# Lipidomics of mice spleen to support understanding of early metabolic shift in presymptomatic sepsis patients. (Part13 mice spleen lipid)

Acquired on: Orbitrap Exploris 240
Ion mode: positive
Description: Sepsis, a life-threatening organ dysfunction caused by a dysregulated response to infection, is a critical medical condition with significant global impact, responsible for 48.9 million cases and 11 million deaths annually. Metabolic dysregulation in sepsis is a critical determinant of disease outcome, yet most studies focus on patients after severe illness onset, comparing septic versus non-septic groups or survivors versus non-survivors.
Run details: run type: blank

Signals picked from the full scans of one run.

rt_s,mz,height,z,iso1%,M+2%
1154,819.277,6.5e4,-,-,-
1154,757.648,5.6e4,-,-,-
1154,851.252,5.5e4,-,-,-
1154,535.335,5.0e4,-,-,-
1154,695.523,7.4e4,-,-,-
1154,972.389,7.1e4,3,93,-
1154,659.481,6.1e4,-,-,-
1154,799.589,5.7e4,-,-,-
1154,821.605,5.3e4,-,-,-
1154,1041.634,4.9e4,-,-,-
1155,277.910,1.2e5,-,-,-
1155,875.986,8.0e4,-,-,-
1155,767.396,6.4e4,-,-,-
1155,1077.767,6.1e4,-,-,-
1155,723.583,6.0e4,-,-,-
1155,793.581,5.4e4,-,-,-
1156,803.590,7.8e4,-,-,-
1156,796.582,6.0e4,-,-,-
1156,686.202,6.0e4,-,-,-
1156,927.689,1.1e5,-,-,-
1156,746.560,7.0e4,-,-,-
1156,321.264,7.0e4,-,-,-
1156,206.894,5.0e4,-,-,-
1156,298.082,4.8e4,-,-,-
1157,794.582,8.4e4,-,-,-
1157,848.628,7.3e4,1,82,-
1157,639.659,7.0e4,-,-,-
1157,631.393,5.4e4,-,-,-
1158,751.558,7.9e4,-,-,-
1158,766.560,7.6e4,-,-,-
1158,837.623,7.1e4,-,-,-
1158,748.048,6.5e4,-,-,-
1158,819.596,5.8e4,-,-,-
1158,983.715,5.5e4,-,-,-
1158,979.766,5.3e4,-,-,-
1158,549.918,5.3e4,-,-,-
1158,953.041,5.2e4,-,-,-
1158,923.673,5.1e4,-,-,-
1158,744.655,4.9e4,-,-,-
1158,790.589,1.1e5,-,-,-
